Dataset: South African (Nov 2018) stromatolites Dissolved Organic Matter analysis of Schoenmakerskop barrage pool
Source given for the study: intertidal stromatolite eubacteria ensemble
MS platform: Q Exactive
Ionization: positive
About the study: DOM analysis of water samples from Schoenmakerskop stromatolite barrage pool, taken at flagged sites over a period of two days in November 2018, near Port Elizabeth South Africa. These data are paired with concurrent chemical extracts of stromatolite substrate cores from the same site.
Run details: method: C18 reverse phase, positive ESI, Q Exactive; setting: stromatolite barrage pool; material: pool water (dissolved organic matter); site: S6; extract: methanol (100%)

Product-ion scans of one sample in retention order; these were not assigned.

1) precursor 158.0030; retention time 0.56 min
peaks = [(78.9971,9),(84.9598,3),(97.0076,41),(102.0217,1),(106.9919,48),(111.9683,2),(116.9617,1),(120.0235,1),(123.9546,1),(125.0024,100),(128.0190,1),(130.0078,2),(130.0168,2),(134.9721,1),(148.0179,3),(158.0027,2)]

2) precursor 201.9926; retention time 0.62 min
peaks = [(78.9972,13),(97.0076,75),(97.9947,2),(102.0132,2),(106.9920,1),(118.8804,7),(120.0235,31),(125.0027,2),(130.0079,60),(142.1589,1),(142.9183,1),(143.0309,1),(148.0184,100),(150.9820,3),(160.9292,3),(168.9917,3),(171.0341,3),(178.9765,2),(196.9868,2)]

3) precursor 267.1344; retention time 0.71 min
peaks = [(122.0714,1),(123.0793,1),(138.1024,1),(150.0545,2),(158.9966,1),(164.9203,30),(166.8665,5),(187.0941,1),(203.0810,1),(205.1334,1),(207.1131,1),(221.0321,1),(221.1305,3),(223.1087,1),(223.1439,2),(225.9033,1),(225.9688,1),(235.1083,1),(243.9146,3),(249.0872,1),(249.1263,4),(267.1342,100)]

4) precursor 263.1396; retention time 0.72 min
peaks = [(130.0494,1),(142.9384,7),(164.9204,21),(175.1113,1),(180.8337,1),(191.0818,1),(198.8443,1),(198.8860,1),(199.1086,1),(205.0970,1),(217.0977,1),(217.1197,1),(217.1355,1),(218.1165,1),(219.1131,2),(219.1462,2),(231.0471,1),(235.1078,1),(245.0951,3),(245.1338,2),(246.1127,3),(263.1400,100)]

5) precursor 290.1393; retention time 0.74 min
peaks = [(84.9597,1),(98.9755,1),(158.9965,1),(166.8665,15),(177.0077,1),(189.0070,1),(194.9746,1),(207.8930,2),(225.9034,5),(225.9690,1),(243.9142,11),(243.9797,1),(244.1332,1),(246.1237,3),(246.1587,2),(249.0282,1),(256.9404,1),(261.9266,1),(266.9281,2),(272.0979,2),(272.1301,3),(290.1404,100)]

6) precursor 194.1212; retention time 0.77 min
peaks = [(78.9845,1),(82.9333,4),(96.9952,22),(107.9597,2),(108.9610,7),(115.0057,2),(118.9544,3),(119.9620,1),(120.8784,2),(122.0191,1),(130.0167,1),(135.0444,1),(141.9703,12),(142.9781,9),(147.9570,2),(152.9509,1),(152.9628,1),(156.9575,3),(160.9890,1),(170.9731,21),(176.1099,11),(194.1204,100)]

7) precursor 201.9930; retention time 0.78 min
peaks = [(78.9972,12),(84.9597,3),(97.0076,76),(97.9913,4),(102.0130,3),(116.0019,4),(118.8804,2),(120.0235,27),(125.0026,2),(130.0079,62),(133.0171,3),(137.9708,2),(148.0184,100),(150.9816,3),(151.0280,2),(158.9973,2),(161.0021,2),(161.0136,3),(168.9921,3),(171.0342,2),(178.9885,4),(179.0228,3)]

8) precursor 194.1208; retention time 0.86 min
peaks = [(78.9845,2),(82.9333,1),(96.9951,22),(108.9609,1),(115.0056,2),(118.9543,1),(130.0497,1),(141.9702,5),(142.9780,3),(147.9568,1),(156.9573,1),(170.9730,8),(176.1099,10),(194.1204,100)]

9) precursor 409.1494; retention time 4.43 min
peaks = [(109.0647,31),(123.0803,25),(131.0699,27),(215.1061,27),(227.1061,25),(239.1066,27),(241.1216,28),(257.1159,29),(271.1328,26),(285.1125,33),(299.1277,38),(303.1230,25),(313.1071,25),(317.1386,34),(327.1227,42),(345.1339,63),(363.1432,45),(373.1275,58),(373.1672,28),(391.1351,70),(391.1887,34),(409.1461,100)]

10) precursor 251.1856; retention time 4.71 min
peaks = [(105.0699,40),(107.0856,39),(117.0910,100),(123.0805,61),(131.0856,38),(133.1012,42),(135.0805,46),(145.1012,62),(149.0962,45),(159.1169,39),(161.0964,43),(163.1118,41),(173.0961,70),(175.1116,67),(187.1116,51),(191.1062,66),(191.1426,52),(205.0841,40),(205.1212,62),(215.1431,71),(233.1153,91),(233.1517,77)]

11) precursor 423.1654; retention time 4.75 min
peaks = [(109.0648,31),(123.0804,25),(135.0807,27),(161.0964,24),(173.0963,27),(215.1071,26),(253.1227,26),(267.1385,23),(271.1329,28),(281.1185,22),(299.1281,26),(313.1443,32),(317.1393,25),(341.1385,39),(345.1346,23),(359.1496,59),(377.1614,32),(387.1422,48),(388.1423,23),(405.1557,60),(406.1515,33),(423.1622,100)]

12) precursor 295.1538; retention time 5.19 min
peaks = [(95.0491,36),(99.0440,51),(109.0648,36),(121.0646,37),(151.0754,43),(161.0960,43),(175.1114,43),(189.0907,63),(189.1270,45),(203.1061,59),(217.0837,41),(217.1216,71),(231.1015,91),(231.1371,59),(235.0956,47),(235.1319,43),(249.1120,96),(249.1488,40),(259.0966,50),(259.1327,67),(277.1069,92),(277.1434,100)]

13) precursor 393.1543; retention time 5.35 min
peaks = [(81.0700,34),(86.0964,42),(95.0854,34),(107.0855,34),(119.0855,36),(123.0803,38),(135.0801,34),(241.1223,34),(269.1173,39),(283.1327,48),(287.1282,37),(301.1436,34),(311.1280,40),(329.1388,72),(329.1754,41),(347.1490,63),(349.2115,87),(357.1337,47),(357.1703,35),(375.1452,100),(375.1826,46),(393.1504,82)]

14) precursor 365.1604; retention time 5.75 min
peaks = [(99.0441,26),(107.0855,28),(109.0648,29),(119.0855,32),(123.0803,32),(135.0802,28),(145.1012,27),(149.0961,27),(161.0960,26),(173.0960,27),(255.1379,29),(259.1319,27),(273.1490,30),(283.1329,29),(287.1288,28),(301.1440,52),(319.1543,41),(329.1386,41),(329.1750,32),(347.1489,66),(347.1862,39),(365.1554,100)]

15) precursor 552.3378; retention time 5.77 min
peaks = [(81.0700,10),(83.0493,11),(99.0441,14),(107.0854,8),(109.0648,8),(111.0439,15),(115.0753,15),(119.0857,10),(121.1011,9),(123.0804,10),(125.0596,9),(137.0595,9),(143.0703,15),(149.0961,10),(161.0965,9),(195.1493,14),(205.0859,8),(453.1899,11),(471.2025,11),(517.2095,19),(535.2156,9),(552.3443,100)]

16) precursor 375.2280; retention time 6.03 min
peaks = [(95.0491,12),(95.0854,12),(107.0855,16),(109.0647,14),(109.1011,12),(123.0804,12),(135.0804,11),(157.1010,11),(161.0957,12),(255.1369,11),(269.1179,11),(297.1127,13),(311.1284,15),(311.1646,19),(315.1265,11),(329.1393,15),(329.1759,13),(339.1592,20),(343.1280,17),(357.1347,25),(357.1710,25),(375.2283,100)]

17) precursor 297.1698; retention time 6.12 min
peaks = [(81.0700,40),(93.0699,39),(97.0648,41),(99.0440,45),(107.0855,45),(109.0647,42),(109.1011,43),(111.0803,65),(123.0804,40),(127.0389,41),(145.1012,43),(153.0909,43),(169.0857,47),(169.1223,45),(201.0905,40),(205.1221,44),(219.1016,41),(219.1372,41),(233.1171,42),(261.1484,46),(279.1219,58),(279.1588,100)]

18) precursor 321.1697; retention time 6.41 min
peaks = [(93.0697,40),(95.0492,39),(95.0855,42),(99.0440,38),(107.0854,55),(109.0648,50),(109.1011,46),(119.0854,42),(133.1010,40),(149.0961,40),(151.0753,41),(157.1012,39),(161.0961,40),(187.1118,44),(243.1372,42),(257.1244,51),(257.1519,49),(261.1468,55),(275.1618,49),(285.1464,61),(303.1261,72),(303.1572,100)]

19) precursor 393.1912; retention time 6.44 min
peaks = [(93.0698,30),(95.0491,36),(107.0855,37),(109.0648,40),(119.0854,30),(121.1012,34),(123.0803,38),(135.0803,34),(145.1013,31),(159.1168,27),(161.0959,30),(173.0962,33),(175.1115,27),(187.1117,27),(309.1342,68),(329.1748,47),(347.1468,35),(357.1695,42),(375.1422,35),(375.1802,62),(376.1817,28),(393.1866,100)]
